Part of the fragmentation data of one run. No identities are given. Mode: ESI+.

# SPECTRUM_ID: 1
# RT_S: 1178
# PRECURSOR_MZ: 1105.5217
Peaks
935.5657  100
936.5687  57
335.2561  12
309.2408  9
311.2565  9
657.3411  7
937.5704  6
467.2039  5
145.0488  3
261.2195  3
571.4669  3
97.0285  3
127.0386  3
658.3452  3
569.4539  2
681.3442  2
587.4677  2
159.0646  2
163.0594  2
85.0286  2
95.0856  2
336.2607  2
310.2450  2
177.0756  2
337.2713  2
797.5128  2
1103.6449  1
81.0702  1
91.0391  1
121.1009  1
135.1163  1
468.2056  1
123.1164  1
109.1010  1

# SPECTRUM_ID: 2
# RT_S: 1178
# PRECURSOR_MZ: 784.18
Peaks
195.0021  100
784.1812  53
782.1845  45
107.9668  9
591.5311  8
467.2027  8
277.9196  5
192.9433  3
589.5181  3
782.5181  3
468.2069  3
613.5076  3
59.0497  2
362.8979  1
469.1999  1
81.0702  1
611.4958  1

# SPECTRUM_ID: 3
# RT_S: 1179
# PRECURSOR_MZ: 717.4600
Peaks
407.1431  100
375.1168  92
408.1467  21
376.1204  18
389.1325  14
467.2038  5
577.5168  5
107.9664  5
97.1015  5
367.2953  5
83.0861  4
57.0706  4
195.0029  4
96.0447  4
69.0703  3
111.1169  3
390.1361  3
71.0861  3
603.5327  2
243.9409  2
409.1527  1
81.0703  1
347.1240  1
144.0650  1
85.1017  1
89.0600  1
123.9408  1
377.0615  1
126.0548  1
575.5012  1
95.0857  1

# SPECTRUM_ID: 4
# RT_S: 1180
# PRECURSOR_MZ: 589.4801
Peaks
589.4877  100
311.2565  41
335.2563  26
261.2201  18
95.0857  14
571.4691  14
109.1012  12
81.0701  12
121.1008  9
123.1166  9
135.1165  8
107.9666  8
572.4730  8
312.2600  8
97.1012  7
83.0859  7
67.0547  6
69.0705  6
149.1318  5
317.2457  5
497.4329  5
137.1320  5
163.1473  4
262.2234  4
336.2592  4
147.1160  4
173.1318  4
107.0854  4
243.2099  4
515.4415  4
250.9018  4
133.1009  4
237.2199  4
93.0701  3
159.1155  3
111.1166  3

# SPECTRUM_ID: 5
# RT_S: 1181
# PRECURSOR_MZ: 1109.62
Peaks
1109.6184  100
831.3936  15
467.2038  8
937.5731  6
857.4095  6
832.3954  5
311.2571  4
938.5721  4
312.2605  2
335.2573  2
939.5833  2
935.5677  2
833.4102  2
858.4133  2
468.2072  2
797.5115  2
97.0288  1
936.5728  1
523.1591  1
771.4916  1
853.4416  1
107.9665  1
831.5438  1
572.4775  1
261.2214  1
663.3347  1
127.0390  1
81.0704  1
541.1689  1
226.9519  1

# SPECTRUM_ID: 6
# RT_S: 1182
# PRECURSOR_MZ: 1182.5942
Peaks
1097.6179  100
1098.6211  68
1099.6292  15
467.2027  10
819.3922  7
1096.6116  2
1095.6055  2
935.5645  2
820.3961  2
843.3993  2
1113.6406  2
468.2090  2

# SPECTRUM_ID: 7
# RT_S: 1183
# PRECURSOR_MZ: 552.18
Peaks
467.2029  100
550.6257  69
468.2057  30
473.3421  19
355.0782  12
469.2025  5
107.9667  3
89.0597  3
133.0857  3
311.0887  3
242.9540  2
356.0808  2
459.3620  2
173.0786  2
71.0863  2
243.9411  1
57.0706  1
59.0612  1
198.9637  1
69.0706  1
205.1577  1

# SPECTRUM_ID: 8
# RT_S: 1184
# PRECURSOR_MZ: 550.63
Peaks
467.2028  100
550.6260  78
355.0780  10
107.9667  8
468.2061  7
243.9401  6
226.9505  3
89.0601  3
158.9634  3
311.0869  3
90.9767  2
59.0610  2
175.9536  2
133.0853  2
469.2029  2
459.3602  1
198.9636  1
242.9529  1
205.1579  1
71.0858  1
85.1013  1

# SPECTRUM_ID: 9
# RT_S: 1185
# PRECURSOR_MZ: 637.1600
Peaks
467.2025  100
468.2056  26
355.0777  11
89.0600  4
226.9504  3
107.9665  3
133.0854  3
469.2047  3
605.2704  3
545.2523  3
311.0886  2
312.1946  2
397.2713  2
243.9399  1

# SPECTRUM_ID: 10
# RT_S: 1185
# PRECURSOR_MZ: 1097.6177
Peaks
1097.6179  100
819.3942  12
843.3923  4
820.4000  4
311.2567  2
935.5704  2
817.3768  2
844.3972  2
1095.5963  1
936.5654  1
467.2047  1
312.2612  1
773.5192  1
574.4911  1
845.4075  1
818.3857  1
92.0466  1

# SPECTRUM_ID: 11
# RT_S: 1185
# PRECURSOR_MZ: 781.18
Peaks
781.1835  100
198.9738  10
467.2050  7
357.0671  5
591.5317  5
358.0662  5
356.0703  4
779.4734  4
361.0267  3
355.0712  3
91.0577  3
92.0473  2
592.5338  2
300.0595  2
360.0258  1
590.5171  1
359.0640  1
299.0630  1
653.8972  1
272.3138  1
468.2061  1
301.0565  1
224.0636  1
107.9668  1
219.0777  1
342.0090  1
362.0253  1
174.2000  1
195.9184  1
117.8866  1

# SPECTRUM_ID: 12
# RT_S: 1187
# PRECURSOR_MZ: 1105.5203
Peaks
935.5656  100
936.5690  60
335.2567  14
311.2565  11
309.2409  11
467.2025  8
937.5706  7
657.3448  7
261.2197  6
145.0485  4
571.4704  4
569.4574  3
97.0285  3
127.0384  3
1103.6495  3
95.0856  3
163.0593  3
85.0287  2
587.4644  2
159.0648  2
336.2604  2
81.0702  2
177.0758  2
310.2455  2
135.1165  2
658.3492  2
681.3447  2
243.2100  2
570.4573  2
123.1166  2
589.4802  2
337.2720  1
109.1015  1
121.1010  1

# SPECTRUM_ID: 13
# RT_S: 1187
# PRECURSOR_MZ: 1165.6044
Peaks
1097.6184  100
1098.6210  59
467.2022  21
1099.6284  15
819.3941  10
935.5634  9
936.5697  7
623.1744  5
468.2060  5
583.1809  4
843.3918  4
605.1584  3
859.3802  3
820.3965  3
1095.5890  2
1096.6057  2
937.5743  2
883.3826  2
860.3918  1

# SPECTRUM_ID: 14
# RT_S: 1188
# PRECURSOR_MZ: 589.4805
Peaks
589.4883  100
311.2565  27
335.2565  14
261.2200  13
95.0857  9
109.1012  8
81.0702  8
571.4697  7
135.1165  6
121.1009  6
123.1166  6
312.2590  6
107.9667  5
97.1013  5
572.4717  4
83.0857  4
69.0702  4
137.1318  3
149.1319  3
67.0547  3
243.2091  3
336.2598  3
262.2240  3
497.4334  3
107.0854  3
173.1322  3
159.1156  3
57.0705  3
317.2459  3
133.1005  3
587.3967  2
515.4454  2
250.9014  2
147.1161  2
161.1316  2
93.0700  2

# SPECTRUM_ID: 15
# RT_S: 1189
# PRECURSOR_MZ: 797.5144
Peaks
195.0022  100
797.5137  77
519.2905  38
467.2023  10
520.2939  10
603.5308  8
73.0289  7
795.4108  5
604.5364  4
625.5109  4
196.0059  3
626.5182  3
795.5386  2
468.2060  2
265.2511  1
95.0857  1
107.9668  1
176.9916  1

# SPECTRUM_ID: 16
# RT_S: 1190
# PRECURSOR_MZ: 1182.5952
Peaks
1097.6183  100
1098.6213  63
1099.6311  13
467.2025  9
819.3930  6
1096.6129  3
820.3932  2
468.2075  2
1095.5985  2
935.5629  2
843.3973  2
1112.6458  1

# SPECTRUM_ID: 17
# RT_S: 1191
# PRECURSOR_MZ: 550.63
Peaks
467.2028  100
550.6259  76
355.0779  11
243.9404  8
107.9668  7
468.2063  6
158.9634  3
89.0600  3
311.0890  3
469.2084  3
226.9506  2
175.9534  2
59.0609  2
90.9769  2
71.0861  2
133.0853  2
242.9535  1
260.9308  1
198.9639  1
205.1580  1
483.1783  1

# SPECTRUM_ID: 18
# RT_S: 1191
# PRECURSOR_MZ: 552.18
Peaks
467.2028  100
550.6260  65
468.2060  30
355.0778  13
473.3429  11
469.2043  5
107.9668  4
311.0882  4
89.0600  4
356.0801  3
133.0851  2
198.9634  2
59.0609  2
57.0704  2
242.9530  2
243.9407  2
85.1013  2
226.9501  2
71.0858  1
175.9536  1
459.3607  1
97.1011  1
95.0855  1

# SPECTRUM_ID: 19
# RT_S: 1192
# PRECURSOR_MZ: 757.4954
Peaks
195.0021  100
467.2025  13
563.5012  11
564.5059  6
468.2060  4
585.4861  3
196.0048  2
176.9915  2
89.0599  2
107.9666  2
757.4920  2
57.0705  2
71.0860  2
85.1014  2
133.0856  2
95.0856  1
81.0699  1
469.2047  1
333.1998  1
586.4874  1
501.2572  1

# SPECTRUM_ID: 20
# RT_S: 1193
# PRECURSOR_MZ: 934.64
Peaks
657.3428  100
681.3409  49
415.1732  22
527.2969  19
471.2352  19
773.5133  16
658.3447  12
563.2248  8
528.3025  7
467.2035  6
682.3413  5
581.2353  4
311.2557  4
731.4138  4
92.0464  4
655.3224  4
619.2845  3
675.3464  3
495.2912  2
472.2409  2
929.2808  2
451.7115  2
416.1763  2
537.2166  2
313.2619  2
617.4529  2
631.4802  2

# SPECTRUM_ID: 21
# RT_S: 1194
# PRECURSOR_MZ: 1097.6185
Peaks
1097.6180  100
819.3940  12
843.3920  4
820.3972  4
817.3758  2
844.3945  2
1095.6024  2
935.5712  2
311.2561  2
467.2042  2
773.5131  1
312.2599  1
337.2729  1
936.5726  1
845.4104  1
574.4920  1
163.0595  1
573.4879  1
818.3820  1
338.2744  1

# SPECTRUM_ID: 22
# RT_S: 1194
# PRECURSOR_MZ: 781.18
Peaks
781.1840  100
467.2015  7
198.9732  6
357.0665  6
779.4760  4
358.0661  4
591.5342  3
356.0705  3
361.0258  3
92.0470  2
355.0695  2
359.0640  1
91.0575  1
223.0624  1
167.0554  1
468.2049  1
299.0587  1
301.0590  1
592.5311  1
287.0049  1
590.5203  1
173.0775  1
225.0636  1
285.0091  1
319.9089  1
295.0450  1
76.0650  1

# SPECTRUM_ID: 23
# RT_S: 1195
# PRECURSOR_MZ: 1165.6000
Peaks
1097.6187  100
1098.6216  68
467.2031  28
1099.6282  17
819.3931  11
623.1735  6
935.5731  6
843.3981  5
468.2057  4
936.5681  4
605.1624  3
583.1795  3
883.3827  3
820.3939  3
844.4030  3
817.3758  2
1095.5789  2
1096.6003  1
884.3878  1
355.0782  1
859.3810  1

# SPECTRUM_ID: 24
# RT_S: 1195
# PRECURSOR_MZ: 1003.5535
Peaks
935.5654  100
936.5687  60
467.2024  13
657.3427  10
937.5771  5
658.3430  3
1001.6517  3
681.3389  3
461.1235  2
468.2057  1
773.5151  1

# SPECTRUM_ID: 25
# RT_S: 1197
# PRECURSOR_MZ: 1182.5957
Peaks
1097.6180  100
1098.6212  65
1099.6301  15
467.2031  12
819.3931  6
468.2072  3
1112.6342  2
935.5632  2
843.4016  2
820.4019  2
1096.5941  1
1095.6036  1
1113.6267  1

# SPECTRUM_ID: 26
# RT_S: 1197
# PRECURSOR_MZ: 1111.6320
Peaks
1111.6322  100
1109.6174  34
467.2025  19
833.4086  9
831.3959  9
857.4121  6
832.4011  6
858.4039  3
468.2069  3
940.5992  3
834.4142  3
939.5935  2
859.4217  2
469.2046  1
311.2583  1
773.5154  1
941.5884  1
935.5700  1
467.2659  1
771.5060  1
107.9669  1
774.5049  1
243.9419  1
689.1370  1
827.4879  1

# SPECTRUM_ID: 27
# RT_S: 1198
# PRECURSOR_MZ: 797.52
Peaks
195.0021  100
797.5153  33
467.2029  17
519.2902  17
603.5328  10
73.0288  9
520.2946  4
625.5172  4
795.3951  4
604.5387  4
468.2075  4
795.5358  3
196.0056  2
95.0855  2
265.2527  2
626.5178  1
81.0702  1
89.0600  1

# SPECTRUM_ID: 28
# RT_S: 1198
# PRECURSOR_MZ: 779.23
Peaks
355.0681  100
356.0682  73
357.0657  72
359.0268  53
91.0576  51
299.0594  50
360.0274  40
198.9735  40
300.0608  33
467.2026  33
223.0624  32
361.0240  32
285.0084  26
301.0579  25
591.5306  24
167.0545  21
358.0666  17
286.0093  14
429.0878  13
371.0991  12
224.0634  11
431.0868  11
287.0050  10
430.0885  10
589.5184  9
372.1002  9
73.0475  9
373.0940  9
92.0464  8
173.0775  8
374.0806  7
89.0598  7
362.0250  7
468.2057  7
114.0733  6
225.0419  6

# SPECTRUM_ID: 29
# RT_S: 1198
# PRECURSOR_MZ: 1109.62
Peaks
1109.6176  100
467.2022  17
831.3965  15
939.5883  8
857.4047  6
311.2566  5
940.5982  5
937.5803  4
832.3920  4
468.2089  4
335.2569  3
312.2609  3
858.4092  3
833.4042  2
771.5032  1
938.5674  1
145.0491  1
336.2602  1
572.4769  1
261.2201  1
936.5617  1
523.1630  1
163.0594  1
85.0284  1
772.5001  1
226.9508  1
337.2691  1
107.9673  1
127.0382  1
362.9289  1
464.1501  1
454.8022  1

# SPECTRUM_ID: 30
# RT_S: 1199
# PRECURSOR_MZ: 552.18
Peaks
467.2028  100
550.6259  54
468.2060  30
355.0777  13
473.3419  7
469.2030  5
107.9668  3
311.0882  3
356.0808  2
89.0600  2
243.9398  2
242.9539  2
57.0704  2
59.0609  2
198.9636  1
71.0859  1
133.0852  1
158.9632  1
226.9508  1
92.0391  1

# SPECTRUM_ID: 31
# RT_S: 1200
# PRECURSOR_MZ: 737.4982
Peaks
737.4971  100
467.2032  31
563.4984  5
226.9502  5
564.5023  5
243.9403  5
107.9667  4
483.1770  2
397.0995  2
468.2054  2
361.2677  2
95.0858  1
71.0862  1
735.5338  1
355.0785  1
565.5078  1
92.0395  1
397.2726  1
109.1012  1
57.0705  1
175.9535  1
353.1092  1
81.0703  1
260.9295  1
90.9770  1
85.1013  1
363.2850  1
327.1942  1
59.0499  1
158.9635  1
469.2015  1
549.4839  1
83.0858  1
398.1027  1
217.1050  1
198.9735  1

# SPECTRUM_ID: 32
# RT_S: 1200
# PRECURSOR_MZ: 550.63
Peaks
467.2029  100
550.6259  58
355.0775  9
468.2059  8
243.9403  5
107.9667  5
469.2039  3
158.9636  3
311.0890  2
226.9507  2
175.9539  2
89.0600  2
198.9637  2
59.0611  2
90.9769  1
242.9532  1

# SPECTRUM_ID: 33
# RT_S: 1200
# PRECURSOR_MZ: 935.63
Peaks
657.3425  100
681.3425  39
415.1723  36
658.3466  33
527.2981  30
471.2351  26
563.2256  17
773.5120  16
416.1777  13
682.3485  12
528.3038  11
619.2891  11
581.2380  11
472.2400  9
675.3511  8
583.3622  7
731.4138  7
92.0464  5
774.5131  4
564.2338  4
655.3287  4
582.2396  4
467.2059  4
676.3513  3

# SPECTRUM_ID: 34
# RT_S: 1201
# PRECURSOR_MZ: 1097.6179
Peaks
1097.6179  100
819.3943  12
820.3999  4
843.3900  4
467.2039  2
935.5618  2
311.2559  2
817.3779  2
1095.5988  1
312.2601  1
337.2724  1
773.5140  1
844.3981  1
338.2760  1
574.4914  1
845.4075  1

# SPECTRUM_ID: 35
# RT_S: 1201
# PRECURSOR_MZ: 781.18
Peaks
781.1837  100
467.2039  11
357.0654  5
198.9737  5
356.0692  4
591.5311  3
355.0683  3
358.0681  2
361.0258  2
359.0665  2
468.2061  2
301.0596  2
360.0266  1
91.0577  1
590.5153  1
299.0597  1
223.0629  1
592.5312  1
779.4732  1
359.0267  1
348.0379  1
304.1275  1
410.6594  1
285.0072  1
57.0612  1

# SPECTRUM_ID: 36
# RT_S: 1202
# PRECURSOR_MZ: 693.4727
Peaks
693.4718  100
467.2027  14
468.2059  2
355.0779  2
577.5215  1
107.9667  1
124.0868  1
59.0497  1
92.0391  1
173.0790  1
691.4036  1
59.0610  1
243.9420  1
371.1628  1
575.5052  1

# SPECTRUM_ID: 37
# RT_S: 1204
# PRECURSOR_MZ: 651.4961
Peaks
327.1948  100
397.2728  84
649.4462  76
651.5033  43
398.2758  19
328.1982  17
226.9504  15
243.9407  12
107.9667  9
467.2024  8
277.2122  6
347.2915  5
158.9635  4
483.1759  4
175.9538  3
133.0856  3
260.9309  3
89.0601  3
59.0496  3
115.0862  2
85.1012  2
184.0720  1
264.2673  1
92.0460  1
73.0289  1
90.9768  1
173.0779  1

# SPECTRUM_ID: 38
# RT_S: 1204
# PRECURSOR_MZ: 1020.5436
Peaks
935.5653  100
936.5688  60
467.2030  14
657.3406  7
937.5775  5
1018.6971  3
465.3544  3
259.1674  3
92.0393  3
681.3448  3
311.2570  3
1018.5131  2
468.2076  2
575.2808  2
229.1421  2
629.2725  2
658.3468  2

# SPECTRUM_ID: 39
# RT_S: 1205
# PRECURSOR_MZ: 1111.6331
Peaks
1111.6317  100
1109.6174  21
467.2029  19
833.4075  11
831.3934  7
857.4066  5
832.3980  4
834.4122  3
468.2085  3
939.5938  3
940.5889  3
858.4119  3
773.5125  2
859.4232  1
92.0389  1
771.5024  1
469.2046  1
523.1624  1
1109.3749  1
690.5352  1

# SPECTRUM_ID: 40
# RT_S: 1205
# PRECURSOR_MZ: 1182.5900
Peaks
1097.6183  100
1098.6213  65
1099.6311  15
467.2029  15
819.3920  6
1112.6326  3
468.2029  3
1095.6080  2
820.4044  2
1113.6328  2
843.3941  2
935.5688  1
936.5703  1

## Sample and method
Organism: Nostoc punctiforme
Instrument: Q Exactive
Preparation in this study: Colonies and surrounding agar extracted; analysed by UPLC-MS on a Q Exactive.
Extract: agar surrounding colonies
Genotype: pks2 knockout
Strain: ATCC 29133 (PCC 73102)
Project: Nostoc punctiforme ATCC 29133
